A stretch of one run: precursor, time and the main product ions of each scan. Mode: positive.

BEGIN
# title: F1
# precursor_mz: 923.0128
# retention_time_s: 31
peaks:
(247.934,17)
(319.935,12)
(321.928,12)
(545.961,12)
(565.965,28)
(677.975,47)
(678.977,10)
(789.990,55)
(790.997,14)
(923.016,100)
END

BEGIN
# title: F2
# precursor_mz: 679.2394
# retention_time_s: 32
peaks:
(110.117,6)
(129.050,6)
(214.861,8)
(254.971,6)
(270.878,7)
(337.104,50)
(338.105,11)
(365.135,100)
(366.144,27)
(597.954,13)
END

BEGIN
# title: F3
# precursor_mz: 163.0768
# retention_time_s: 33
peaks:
(84.959,7)
(105.033,65)
(117.980,7)
(123.020,8)
(136.085,6)
(141.021,6)
(151.040,9)
(153.015,6)
(163.074,100)
END

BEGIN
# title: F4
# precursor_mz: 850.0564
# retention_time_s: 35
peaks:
(245.933,12)
(339.944,7)
(345.082,5)
(451.952,5)
(563.972,7)
(675.973,6)
(807.792,5)
(808.006,100)
(809.001,19)
(810.010,6)
END

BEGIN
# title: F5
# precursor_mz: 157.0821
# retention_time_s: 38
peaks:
(83.008,63)
(85.028,63)
(102.092,80)
(111.080,74)
(115.040,65)
(116.068,67)
(134.057,70)
(140.063,72)
(141.088,72)
(151.986,100)
END

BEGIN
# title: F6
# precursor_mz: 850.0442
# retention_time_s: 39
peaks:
(319.929,13)
(431.942,6)
(563.960,7)
(675.979,19)
(693.993,10)
(695.994,7)
(765.973,6)
(807.998,100)
(809.032,13)
(850.033,22)
END

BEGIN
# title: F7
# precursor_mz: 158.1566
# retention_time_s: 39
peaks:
(97.099,58)
(102.090,66)
(106.072,71)
(115.965,61)
(117.960,76)
(124.983,100)
(135.023,68)
(135.941,71)
(146.962,68)
(151.994,74)
END

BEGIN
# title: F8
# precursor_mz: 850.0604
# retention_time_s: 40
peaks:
(83.021,6)
(185.952,4)
(246.926,6)
(418.764,5)
(513.995,5)
(543.963,8)
(675.973,4)
(744.831,4)
(808.001,100)
(809.005,26)
END

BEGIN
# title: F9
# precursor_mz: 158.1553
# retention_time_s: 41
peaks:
(90.975,6)
(95.083,8)
(106.992,13)
(115.955,6)
(116.965,7)
(125.002,7)
(130.092,5)
(133.972,7)
(135.941,7)
(158.154,100)
END

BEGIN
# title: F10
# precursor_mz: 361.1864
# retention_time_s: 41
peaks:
(105.035,18)
(163.075,100)
(164.077,16)
(167.025,3)
(253.061,2)
END

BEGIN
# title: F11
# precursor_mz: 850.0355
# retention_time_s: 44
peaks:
(182.969,8)
(245.938,6)
(319.934,6)
(563.962,7)
(573.887,6)
(583.969,6)
(675.970,6)
(689.253,7)
(807.996,100)
(809.007,14)
END

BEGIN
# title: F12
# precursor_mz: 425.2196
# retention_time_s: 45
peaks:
(97.098,10)
(180.993,12)
(237.053,11)
(247.086,9)
(279.004,9)
(311.119,10)
(327.116,9)
(365.185,15)
(423.468,8)
(425.215,100)
END

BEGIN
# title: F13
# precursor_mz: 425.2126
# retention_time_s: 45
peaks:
(99.117,10)
(115.076,10)
(214.094,10)
(237.051,12)
(275.122,10)
(312.130,8)
(332.208,8)
(365.191,8)
(377.196,11)
(425.217,100)
END

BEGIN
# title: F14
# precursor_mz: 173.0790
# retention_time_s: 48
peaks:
(113.987,7)
(118.031,9)
(131.084,13)
(131.927,8)
(149.013,14)
(150.021,15)
(150.977,8)
(161.009,8)
(165.002,7)
(173.078,100)
END

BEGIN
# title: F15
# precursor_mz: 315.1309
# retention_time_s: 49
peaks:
(105.033,12)
(149.060,100)
(150.063,11)
END

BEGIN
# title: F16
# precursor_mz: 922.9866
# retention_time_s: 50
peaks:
(245.937,12)
(247.931,31)
(321.929,27)
(431.944,12)
(453.947,18)
(565.961,30)
(677.976,75)
(678.972,12)
(789.989,100)
(790.999,17)
END

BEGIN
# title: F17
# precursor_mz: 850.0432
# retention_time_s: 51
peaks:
(411.943,19)
(451.950,15)
(563.967,23)
(655.973,17)
(675.978,38)
(677.010,15)
(765.952,27)
(808.007,100)
(809.026,21)
(850.050,58)
END

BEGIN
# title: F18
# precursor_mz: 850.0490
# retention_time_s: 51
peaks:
(227.922,5)
(245.936,6)
(246.918,6)
(266.939,6)
(523.955,6)
(676.988,5)
(807.939,14)
(808.005,100)
(809.008,24)
(850.041,21)
END

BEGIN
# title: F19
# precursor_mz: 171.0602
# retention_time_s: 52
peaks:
(116.055,8)
(123.118,7)
(127.007,7)
(131.028,7)
(131.110,11)
(143.996,8)
(146.993,8)
(148.019,7)
(165.004,7)
(171.062,100)
END

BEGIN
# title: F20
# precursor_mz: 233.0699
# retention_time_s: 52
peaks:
(105.034,54)
(116.983,58)
(149.015,62)
(178.012,46)
(192.932,56)
(197.117,58)
(200.030,52)
(215.020,100)
(217.107,50)
(217.160,48)
END

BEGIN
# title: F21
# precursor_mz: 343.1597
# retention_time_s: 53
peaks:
(105.031,17)
(106.036,3)
(163.075,100)
(164.081,13)
(197.053,2)
(203.094,3)
(239.101,3)
(240.973,2)
(249.008,3)
(285.015,3)
END

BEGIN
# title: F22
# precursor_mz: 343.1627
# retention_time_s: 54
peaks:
(105.033,53)
(117.020,3)
(163.074,100)
(164.079,31)
(181.037,3)
(185.947,3)
(206.920,4)
(267.940,3)
(283.260,4)
(333.234,5)
END

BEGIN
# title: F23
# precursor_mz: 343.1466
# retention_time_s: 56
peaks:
(76.045,2)
(105.034,19)
(106.036,4)
(117.985,2)
(135.022,3)
(163.075,100)
(164.079,14)
(216.141,2)
(291.972,2)
(323.225,3)
END

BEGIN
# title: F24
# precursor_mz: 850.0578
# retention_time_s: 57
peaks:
(175.987,6)
(245.940,5)
(563.964,12)
(568.981,5)
(675.980,15)
(765.970,6)
(807.941,9)
(807.998,100)
(809.002,27)
(850.050,32)
END

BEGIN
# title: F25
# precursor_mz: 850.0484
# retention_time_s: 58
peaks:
(245.934,8)
(543.970,5)
(675.982,16)
(765.953,11)
(807.864,4)
(807.920,11)
(808.001,100)
(808.997,10)
(809.032,8)
(850.047,30)
END

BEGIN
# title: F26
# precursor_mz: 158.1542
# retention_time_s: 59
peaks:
(106.985,8)
(111.004,8)
(113.064,19)
(115.962,9)
(125.007,8)
(130.086,9)
(130.117,10)
(141.097,11)
(145.039,11)
(158.155,100)
END

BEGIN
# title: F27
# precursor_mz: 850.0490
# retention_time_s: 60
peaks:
(431.944,5)
(451.953,5)
(523.955,5)
(655.964,4)
(675.977,9)
(765.960,9)
(808.002,100)
(809.004,12)
(810.015,7)
(850.040,28)
END

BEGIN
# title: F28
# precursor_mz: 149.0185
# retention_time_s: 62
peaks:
(87.046,12)
(95.050,4)
(99.003,5)
(105.033,100)
(127.032,11)
(131.966,6)
END

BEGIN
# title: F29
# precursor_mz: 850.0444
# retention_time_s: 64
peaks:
(411.939,6)
(435.761,5)
(543.960,6)
(563.964,7)
(675.838,5)
(675.973,11)
(765.953,6)
(808.004,100)
(809.016,16)
(850.050,13)
END

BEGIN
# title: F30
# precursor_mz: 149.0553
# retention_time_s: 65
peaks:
(95.048,1)
(105.033,30)
(106.044,1)
(123.024,2)
(140.036,1)
(149.059,100)
END

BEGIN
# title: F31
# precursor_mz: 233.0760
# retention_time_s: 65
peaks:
(95.087,8)
(105.035,12)
(107.090,11)
(159.031,9)
(173.014,9)
(207.055,12)
(214.017,8)
(217.093,10)
(218.065,7)
(233.079,100)
END

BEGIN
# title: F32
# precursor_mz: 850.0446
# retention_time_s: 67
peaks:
(245.937,6)
(319.941,5)
(357.966,6)
(563.968,7)
(571.251,7)
(699.988,6)
(765.947,7)
(808.000,100)
(809.004,16)
(850.047,31)
END

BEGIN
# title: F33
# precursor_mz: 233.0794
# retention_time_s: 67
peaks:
(75.045,8)
(121.033,11)
(124.951,8)
(127.062,8)
(149.010,8)
(156.145,8)
(191.024,10)
(218.066,9)
(225.075,12)
(233.076,100)
END

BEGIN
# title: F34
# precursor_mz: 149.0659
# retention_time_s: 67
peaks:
(84.959,3)
(99.003,4)
(105.033,100)
(106.039,5)
(126.028,7)
(132.005,4)
(133.016,7)
END

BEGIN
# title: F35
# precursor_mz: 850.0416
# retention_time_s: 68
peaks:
(237.974,4)
(543.953,6)
(563.975,5)
(583.973,5)
(655.966,5)
(675.983,10)
(761.997,4)
(808.003,100)
(809.000,14)
(850.052,23)
END

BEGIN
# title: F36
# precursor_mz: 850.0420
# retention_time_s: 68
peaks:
(266.927,5)
(282.198,4)
(319.934,5)
(563.979,9)
(675.981,8)
(698.796,4)
(765.951,8)
(807.997,100)
(809.004,21)
(850.043,52)
END

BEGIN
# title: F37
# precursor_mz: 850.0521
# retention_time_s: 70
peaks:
(245.935,6)
(359.945,8)
(360.068,3)
(563.971,4)
(655.973,6)
(675.971,8)
(807.998,100)
(809.003,22)
(810.013,4)
(850.047,39)
END

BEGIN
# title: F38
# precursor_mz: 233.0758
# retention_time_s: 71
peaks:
(93.071,5)
(105.031,6)
(141.043,5)
(147.068,7)
(178.015,7)
(209.072,16)
(215.021,16)
(217.103,10)
(230.036,9)
(233.078,100)
END

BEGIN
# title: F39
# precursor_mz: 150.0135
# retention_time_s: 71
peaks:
(89.064,18)
(105.033,100)
(106.011,11)
(106.036,16)
(109.036,14)
(121.027,19)
(130.955,11)
(133.088,12)
(150.010,45)
END

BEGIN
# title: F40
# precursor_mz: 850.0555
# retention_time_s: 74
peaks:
(563.988,4)
(583.973,4)
(655.979,4)
(675.991,4)
(693.999,4)
(765.962,7)
(808.000,100)
(809.005,20)
(810.011,3)
(850.043,17)
END

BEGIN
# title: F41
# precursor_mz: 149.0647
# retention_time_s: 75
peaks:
(87.033,5)
(87.046,8)
(94.054,9)
(102.970,6)
(105.034,100)
(121.038,6)
(122.021,5)
(125.038,6)
(125.099,8)
(139.070,11)
END

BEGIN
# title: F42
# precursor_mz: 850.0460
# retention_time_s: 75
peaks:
(299.925,6)
(337.939,6)
(471.955,9)
(543.953,8)
(583.969,8)
(675.974,16)
(765.973,8)
(808.000,100)
(809.014,13)
(850.042,29)
END

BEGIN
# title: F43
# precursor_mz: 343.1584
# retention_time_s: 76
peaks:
(99.040,3)
(105.034,32)
(110.101,4)
(113.094,3)
(163.074,100)
(164.079,22)
(261.002,4)
(293.219,3)
(313.060,3)
(321.246,3)
END

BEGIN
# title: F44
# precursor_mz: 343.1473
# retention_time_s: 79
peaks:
(105.019,4)
(105.034,21)
(106.036,4)
(127.075,3)
(137.081,3)
(163.048,4)
(163.075,100)
(164.077,20)
(195.176,4)
(199.933,4)
END

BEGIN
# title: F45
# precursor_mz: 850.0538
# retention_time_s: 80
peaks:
(245.937,10)
(319.931,7)
(471.961,8)
(523.950,11)
(675.978,30)
(765.937,7)
(807.994,100)
(808.995,21)
(810.001,7)
(850.044,31)
END

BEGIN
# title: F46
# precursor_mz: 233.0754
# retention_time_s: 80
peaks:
(105.033,17)
(109.097,6)
(126.062,5)
(173.089,6)
(195.030,8)
(197.105,6)
(215.020,15)
(216.013,7)
(229.040,7)
(233.078,100)
END

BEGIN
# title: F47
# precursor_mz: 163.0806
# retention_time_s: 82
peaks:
(86.954,13)
(91.055,19)
(105.035,100)
(106.038,12)
(116.971,12)
(119.045,11)
(136.054,17)
(139.970,11)
(144.999,12)
END

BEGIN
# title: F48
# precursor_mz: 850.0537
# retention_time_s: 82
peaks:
(247.939,8)
(451.957,11)
(479.321,7)
(487.067,8)
(543.961,11)
(583.998,8)
(675.980,9)
(765.952,9)
(807.997,100)
(809.002,30)
END

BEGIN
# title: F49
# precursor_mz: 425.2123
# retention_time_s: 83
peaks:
(111.114,14)
(180.987,16)
(237.050,9)
(337.180,8)
(340.967,7)
(357.210,7)
(359.237,8)
(365.190,8)
(367.186,8)
(425.214,100)
END

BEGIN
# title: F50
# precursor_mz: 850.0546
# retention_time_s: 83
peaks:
(299.929,8)
(319.931,9)
(471.937,6)
(543.957,7)
(563.976,12)
(564.973,6)
(675.980,9)
(807.999,100)
(809.003,15)
(850.059,29)
END

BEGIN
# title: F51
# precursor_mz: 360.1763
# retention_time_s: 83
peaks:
(105.033,21)
(105.960,2)
(135.049,2)
(163.075,100)
(164.076,12)
(254.922,3)
(317.049,2)
(328.104,2)
END

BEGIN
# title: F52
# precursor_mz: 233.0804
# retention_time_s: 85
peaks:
(84.959,8)
(105.034,10)
(147.114,7)
(160.002,6)
(171.140,6)
(182.979,7)
(202.145,6)
(209.042,6)
(215.087,7)
(233.077,100)
END

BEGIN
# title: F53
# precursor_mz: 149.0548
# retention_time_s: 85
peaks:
(78.996,4)
(87.044,3)
(94.923,4)
(95.048,7)
(105.033,100)
(106.036,5)
(121.023,6)
(127.001,4)
(133.021,6)
(147.041,5)
END

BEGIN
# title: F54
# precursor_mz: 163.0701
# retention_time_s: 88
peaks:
(102.973,7)
(105.033,57)
(106.035,11)
(120.046,5)
(122.133,6)
(125.011,7)
(133.967,7)
(136.992,7)
(157.042,7)
(163.072,100)
END

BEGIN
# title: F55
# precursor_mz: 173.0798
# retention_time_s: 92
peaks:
(83.084,7)
(84.948,6)
(84.961,13)
(127.072,14)
(150.016,14)
(155.105,13)
(156.993,7)
(160.062,7)
(164.999,7)
(173.077,100)
END

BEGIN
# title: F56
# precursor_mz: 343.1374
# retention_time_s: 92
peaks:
(105.034,36)
(163.044,6)
(163.074,100)
(163.142,3)
(164.078,15)
(183.046,4)
(195.020,4)
(243.998,3)
(262.048,4)
(299.045,3)
END

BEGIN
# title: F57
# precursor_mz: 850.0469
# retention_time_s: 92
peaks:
(175.988,5)
(317.933,4)
(471.960,4)
(675.983,10)
(694.000,4)
(765.958,4)
(807.913,5)
(808.001,100)
(809.010,14)
(850.051,25)
END

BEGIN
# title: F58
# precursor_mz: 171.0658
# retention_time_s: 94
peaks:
(83.087,56)
(84.960,100)
(106.034,53)
(130.006,56)
(130.063,71)
(135.119,56)
(148.019,93)
(150.021,60)
(153.054,67)
(153.123,53)
END

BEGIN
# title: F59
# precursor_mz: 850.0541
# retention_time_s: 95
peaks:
(210.913,4)
(348.968,4)
(359.941,4)
(543.950,5)
(583.989,4)
(675.979,19)
(807.919,4)
(807.999,100)
(809.006,14)
(850.047,32)
END

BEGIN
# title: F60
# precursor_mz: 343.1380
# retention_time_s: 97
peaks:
(97.112,4)
(99.005,5)
(105.032,35)
(106.037,4)
(163.040,5)
(163.075,100)
(164.079,15)
(172.034,5)
(239.072,4)
(315.054,6)
END

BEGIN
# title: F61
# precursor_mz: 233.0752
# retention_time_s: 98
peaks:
(100.990,9)
(137.095,8)
(149.060,8)
(158.997,8)
(183.020,9)
(200.150,8)
(207.061,9)
(215.023,10)
(217.104,20)
(233.077,100)
END

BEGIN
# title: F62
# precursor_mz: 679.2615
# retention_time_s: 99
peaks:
(286.893,9)
(322.307,10)
(337.106,41)
(338.105,12)
(365.134,100)
(366.136,26)
(425.924,12)
(597.894,12)
(597.957,19)
(613.403,9)
END

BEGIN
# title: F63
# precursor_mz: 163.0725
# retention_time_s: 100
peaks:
(101.987,5)
(105.034,100)
(116.056,6)
(120.963,5)
(120.989,10)
(127.075,7)
(139.986,5)
(147.046,8)
(158.008,12)
(163.074,99)
END

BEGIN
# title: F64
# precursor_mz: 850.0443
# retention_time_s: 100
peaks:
(245.926,4)
(291.930,4)
(431.945,7)
(451.954,6)
(669.069,4)
(695.993,4)
(807.997,100)
(809.002,23)
(810.008,4)
(850.050,29)
END

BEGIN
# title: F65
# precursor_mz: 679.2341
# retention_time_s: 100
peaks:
(337.100,54)
(338.107,28)
(345.142,9)
(365.070,13)
(365.136,100)
(366.104,10)
(366.141,29)
(468.475,12)
(597.944,11)
(599.931,9)
END

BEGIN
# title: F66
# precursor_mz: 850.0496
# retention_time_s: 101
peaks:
(236.958,6)
(245.935,9)
(451.943,6)
(655.971,8)
(675.943,8)
(675.982,11)
(808.004,100)
(808.802,5)
(809.011,16)
(850.055,32)
END

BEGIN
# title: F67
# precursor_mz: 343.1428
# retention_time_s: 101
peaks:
(105.034,32)
(143.049,3)
(163.076,100)
(164.079,21)
(179.047,3)
(191.024,5)
(209.086,3)
(265.250,3)
(331.208,5)
(341.062,4)
END

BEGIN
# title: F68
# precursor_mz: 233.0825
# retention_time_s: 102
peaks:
(81.070,14)
(151.977,7)
(186.087,10)
(189.117,7)
(195.011,7)
(198.122,8)
(215.021,12)
(215.775,8)
(218.077,10)
(233.079,100)
END

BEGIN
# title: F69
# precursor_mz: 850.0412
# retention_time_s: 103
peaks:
(175.986,3)
(230.922,5)
(413.938,3)
(471.959,3)
(563.952,4)
(675.975,6)
(765.945,4)
(808.000,100)
(808.999,13)
(850.049,31)
END

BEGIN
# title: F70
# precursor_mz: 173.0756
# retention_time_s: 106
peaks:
(83.084,7)
(104.010,8)
(111.083,8)
(134.015,6)
(150.012,33)
(150.070,7)
(153.000,9)
(155.106,7)
(156.109,10)
(173.078,100)
END

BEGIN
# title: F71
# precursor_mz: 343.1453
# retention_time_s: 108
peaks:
(105.032,35)
(119.004,4)
(123.046,4)
(163.075,100)
(163.152,5)
(164.078,16)
(173.086,4)
(249.013,3)
(263.940,3)
(341.229,4)
END

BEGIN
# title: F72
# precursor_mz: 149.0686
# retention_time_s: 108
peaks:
(77.036,6)
(87.044,4)
(91.054,6)
(105.033,100)
(105.993,4)
(106.036,21)
(106.965,4)
(120.045,7)
(140.949,5)
END

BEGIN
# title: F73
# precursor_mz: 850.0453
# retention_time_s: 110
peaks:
(236.962,4)
(299.933,5)
(319.930,4)
(337.936,4)
(471.968,3)
(675.978,7)
(765.946,5)
(808.000,100)
(809.010,21)
(850.050,18)
END

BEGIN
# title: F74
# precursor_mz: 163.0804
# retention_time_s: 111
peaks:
(105.034,100)
(106.039,10)
(116.057,9)
(121.099,7)
(128.079,8)
(130.020,7)
(135.020,7)
(139.035,9)
(145.056,13)
(153.957,7)
END

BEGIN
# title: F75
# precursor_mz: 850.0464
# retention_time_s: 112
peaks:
(245.938,6)
(411.944,5)
(565.535,4)
(583.965,5)
(675.978,14)
(684.474,4)
(765.949,5)
(807.998,100)
(808.994,8)
(850.043,57)
END

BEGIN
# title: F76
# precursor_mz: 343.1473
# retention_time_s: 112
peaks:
(105.034,15)
(149.059,3)
(163.050,3)
(163.075,100)
(164.078,11)
(200.989,2)
END

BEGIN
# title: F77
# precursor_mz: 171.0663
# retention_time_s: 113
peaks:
(83.086,5)
(87.054,5)
(110.015,6)
(131.001,6)
(134.853,6)
(147.039,4)
(148.979,7)
(150.015,12)
(153.090,5)
(171.063,100)
END

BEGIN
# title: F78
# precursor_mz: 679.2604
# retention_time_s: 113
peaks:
(136.936,10)
(337.105,47)
(365.132,100)
(366.143,16)
(367.148,13)
(376.293,8)
(481.454,8)
(487.170,9)
(597.959,8)
(599.937,13)
END

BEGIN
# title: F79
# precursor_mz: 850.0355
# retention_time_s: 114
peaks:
(212.914,5)
(299.926,7)
(411.935,6)
(523.956,5)
(765.962,8)
(807.932,6)
(808.000,100)
(809.006,17)
(810.008,4)
(850.048,40)
END

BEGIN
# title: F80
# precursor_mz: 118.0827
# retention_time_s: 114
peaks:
(99.042,6)
(99.830,5)
(118.086,100)
END

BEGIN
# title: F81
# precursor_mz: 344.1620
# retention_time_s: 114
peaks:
(105.034,25)
(144.107,3)
(163.075,100)
(164.077,12)
(224.947,4)
(247.089,3)
(260.238,3)
(263.011,4)
(265.249,4)
(283.223,4)
END

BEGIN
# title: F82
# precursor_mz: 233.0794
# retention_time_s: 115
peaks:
(84.959,5)
(116.964,5)
(161.067,6)
(176.092,5)
(182.069,5)
(209.093,5)
(215.023,5)
(217.104,8)
(218.068,9)
(233.078,100)
END

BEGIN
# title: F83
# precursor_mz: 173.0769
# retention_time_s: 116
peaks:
(75.043,7)
(79.019,7)
(87.044,7)
(103.033,6)
(118.066,5)
(126.042,5)
(143.996,5)
(150.015,5)
(151.070,6)
(173.080,100)
END

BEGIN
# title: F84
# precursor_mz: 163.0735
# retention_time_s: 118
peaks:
(95.049,5)
(105.034,65)
(106.036,5)
(139.982,11)
(141.998,8)
(146.920,5)
(163.075,100)
END

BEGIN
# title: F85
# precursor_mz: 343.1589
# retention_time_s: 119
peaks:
(105.033,44)
(117.020,4)
(163.075,100)
(164.082,19)
(187.149,4)
(239.145,4)
(256.017,4)
(284.146,4)
(312.951,4)
(326.019,4)
END

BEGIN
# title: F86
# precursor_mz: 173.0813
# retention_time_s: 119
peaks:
(84.960,53)
(102.971,33)
(113.940,35)
(116.053,49)
(125.961,31)
(135.009,40)
(137.058,32)
(150.015,100)
(162.009,46)
(171.065,37)
END

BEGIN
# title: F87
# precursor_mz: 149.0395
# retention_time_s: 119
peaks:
(88.025,7)
(96.050,5)
(105.033,100)
(106.036,11)
(116.031,4)
(121.076,3)
END

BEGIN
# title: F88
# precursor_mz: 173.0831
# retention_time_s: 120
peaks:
(104.010,38)
(104.949,29)
(109.100,27)
(127.006,29)
(128.953,35)
(132.005,58)
(150.016,100)
(157.081,31)
END

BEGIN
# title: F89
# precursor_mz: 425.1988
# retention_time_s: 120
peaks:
(152.997,50)
(198.998,74)
(231.114,61)
(272.911,50)
(300.115,70)
(312.899,57)
(324.818,50)
(367.193,100)
(381.199,65)
(423.193,59)
END

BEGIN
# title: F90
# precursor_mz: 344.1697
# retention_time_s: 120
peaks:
(105.033,30)
(163.039,5)
(163.076,100)
(163.173,4)
(164.078,33)
(211.958,4)
(252.992,5)
(317.198,4)
(327.198,8)
(339.101,4)
END

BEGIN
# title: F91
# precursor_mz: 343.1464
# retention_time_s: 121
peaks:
(105.034,19)
(163.075,100)
(164.078,14)
(205.044,2)
END

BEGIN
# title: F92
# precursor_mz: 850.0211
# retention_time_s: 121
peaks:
(164.963,6)
(195.106,6)
(245.939,5)
(274.979,5)
(319.927,5)
(543.971,7)
(656.989,5)
(675.979,10)
(808.005,100)
(808.996,13)
END

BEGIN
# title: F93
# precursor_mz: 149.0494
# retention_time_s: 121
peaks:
(87.049,7)
(88.016,5)
(105.033,100)
(106.035,6)
(120.978,4)
(121.002,7)
(122.023,11)
(130.009,5)
(138.059,7)
END

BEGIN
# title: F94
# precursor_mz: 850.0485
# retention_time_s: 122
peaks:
(243.948,4)
(411.948,4)
(451.955,4)
(452.939,4)
(563.966,7)
(655.981,7)
(807.901,4)
(808.002,100)
(809.008,15)
(850.049,33)
END

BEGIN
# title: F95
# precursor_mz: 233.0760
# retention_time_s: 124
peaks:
(159.062,7)
(191.065,7)
(196.919,8)
(197.014,12)
(209.066,16)
(210.032,8)
(215.017,11)
(218.067,7)
(218.137,8)
(233.079,100)
END

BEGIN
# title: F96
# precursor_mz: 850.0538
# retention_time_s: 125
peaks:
(188.958,4)
(210.917,5)
(246.931,4)
(563.978,9)
(635.971,6)
(675.986,12)
(765.957,5)
(808.001,100)
(808.908,6)
(809.010,15)
END

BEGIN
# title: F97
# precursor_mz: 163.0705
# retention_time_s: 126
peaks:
(88.020,5)
(89.063,3)
(95.011,3)
(105.034,30)
(116.977,6)
(121.106,4)
(132.082,4)
(141.047,4)
(149.060,4)
(163.074,100)
END

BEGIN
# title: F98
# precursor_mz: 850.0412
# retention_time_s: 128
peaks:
(319.934,4)
(359.942,5)
(451.950,4)
(543.955,9)
(675.977,7)
(693.986,5)
(765.956,7)
(808.001,100)
(809.001,23)
(850.044,24)
END

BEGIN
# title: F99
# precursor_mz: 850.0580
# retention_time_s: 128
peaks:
(245.937,10)
(319.932,5)
(329.979,6)
(565.964,4)
(569.919,4)
(583.959,5)
(675.980,7)
(693.987,5)
(808.000,100)
(808.998,14)
END

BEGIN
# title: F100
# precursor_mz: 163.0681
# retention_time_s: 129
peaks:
(91.056,8)
(100.028,6)
(102.971,6)
(105.035,100)
(106.964,7)
(116.963,6)
(135.048,12)
(135.092,10)
(136.077,6)
(158.005,12)
END

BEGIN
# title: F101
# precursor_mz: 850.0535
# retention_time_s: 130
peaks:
(245.938,6)
(248.917,5)
(271.933,4)
(319.929,6)
(451.952,5)
(543.953,5)
(675.972,6)
(807.999,100)
(809.010,19)
(810.012,6)
END

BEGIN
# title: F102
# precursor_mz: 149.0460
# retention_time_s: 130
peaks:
(91.054,3)
(105.034,100)
(121.032,6)
(125.020,5)
(138.047,7)
END

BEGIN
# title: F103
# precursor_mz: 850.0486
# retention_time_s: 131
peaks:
(245.935,6)
(342.818,4)
(563.972,8)
(635.939,4)
(675.984,7)
(676.034,4)
(707.869,4)
(808.001,100)
(809.008,14)
(850.041,35)
END

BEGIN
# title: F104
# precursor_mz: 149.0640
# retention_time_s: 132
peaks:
(87.042,7)
(105.033,100)
(106.038,6)
(113.092,5)
(115.030,6)
(121.019,7)
(136.051,9)
(137.011,5)
(138.031,8)
(140.030,6)
END

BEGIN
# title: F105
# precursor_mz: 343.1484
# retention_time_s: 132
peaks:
(79.052,3)
(105.033,28)
(163.075,100)
(164.080,13)
(191.015,3)
(241.064,3)
(248.086,3)
(251.128,3)
(283.021,3)
(296.186,3)
END

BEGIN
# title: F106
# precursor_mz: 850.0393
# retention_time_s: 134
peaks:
(245.939,4)
(319.936,4)
(359.956,4)
(543.956,7)
(563.969,6)
(583.968,4)
(675.991,6)
(765.953,7)
(808.000,100)
(809.003,12)
END

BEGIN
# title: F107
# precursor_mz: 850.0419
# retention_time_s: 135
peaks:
(243.938,4)
(336.166,4)
(411.933,5)
(491.044,4)
(655.971,7)
(675.986,5)
(807.923,7)
(808.000,100)
(808.999,22)
(850.052,26)
END

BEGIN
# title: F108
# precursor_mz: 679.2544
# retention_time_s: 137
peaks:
(249.062,8)
(337.104,90)
(338.109,14)
(365.134,100)
(365.406,9)
(366.141,17)
(367.138,11)
(431.908,8)
(597.885,7)
(597.950,25)
END

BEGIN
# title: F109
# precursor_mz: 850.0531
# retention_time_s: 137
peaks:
(266.932,8)
(431.946,8)
(451.951,5)
(543.962,8)
(563.961,7)
(675.992,6)
(765.956,5)
(807.998,100)
(808.996,17)
(850.057,23)
END

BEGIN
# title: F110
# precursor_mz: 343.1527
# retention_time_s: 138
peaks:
(105.033,25)
(106.042,4)
(139.000,3)
(161.046,3)
(163.075,100)
(164.042,3)
(164.078,20)
(165.085,4)
(191.072,5)
(307.996,4)
END

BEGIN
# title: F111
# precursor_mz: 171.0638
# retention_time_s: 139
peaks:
(75.042,10)
(84.958,12)
(95.051,8)
(104.011,6)
(142.058,10)
(146.984,7)
(147.030,8)
(148.019,7)
(148.985,11)
(171.064,100)
END

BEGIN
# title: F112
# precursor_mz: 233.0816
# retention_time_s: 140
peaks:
(105.036,26)
(151.950,14)
(158.998,10)
(160.919,7)
(197.094,10)
(201.000,10)
(209.033,11)
(215.025,28)
(225.070,8)
(233.078,100)
END

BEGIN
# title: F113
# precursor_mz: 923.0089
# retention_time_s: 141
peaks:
(247.932,17)
(250.913,11)
(321.929,19)
(453.946,12)
(565.964,29)
(677.979,47)
(678.974,14)
(789.990,64)
(790.996,14)
(923.014,100)
END

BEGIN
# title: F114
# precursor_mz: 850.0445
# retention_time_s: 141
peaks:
(431.948,4)
(543.946,4)
(563.980,5)
(583.972,4)
(655.988,4)
(675.986,12)
(694.003,4)
(808.002,100)
(809.002,9)
(850.043,24)
END

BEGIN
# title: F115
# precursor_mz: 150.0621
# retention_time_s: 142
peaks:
(89.061,15)
(105.034,100)
(106.035,9)
(121.037,5)
(122.019,8)
(123.066,8)
(125.987,6)
(132.003,16)
(144.956,6)
(150.063,57)
END

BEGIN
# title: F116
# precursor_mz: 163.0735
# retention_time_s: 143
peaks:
(77.034,5)
(79.047,5)
(89.059,5)
(91.047,6)
(105.033,53)
(106.026,6)
(118.066,4)
(137.009,5)
(149.063,5)
(163.076,100)
END

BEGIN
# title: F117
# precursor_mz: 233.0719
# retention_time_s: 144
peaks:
(84.960,24)
(105.034,100)
(139.063,23)
(149.010,31)
(169.091,23)
(177.004,42)
(177.094,26)
(191.011,22)
(209.064,46)
(227.062,37)
END

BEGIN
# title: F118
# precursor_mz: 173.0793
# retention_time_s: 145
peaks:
(90.039,6)
(114.091,6)
(124.047,8)
(132.001,13)
(137.064,6)
(138.040,6)
(142.022,7)
(150.014,26)
(161.069,8)
(173.078,100)
END

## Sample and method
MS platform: maXis
Study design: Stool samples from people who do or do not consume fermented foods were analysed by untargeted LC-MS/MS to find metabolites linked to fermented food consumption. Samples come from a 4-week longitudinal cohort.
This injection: run type: blank
Title: Danone fermentation study
Tags: fecal, fermentation, fermented foods
MassIVE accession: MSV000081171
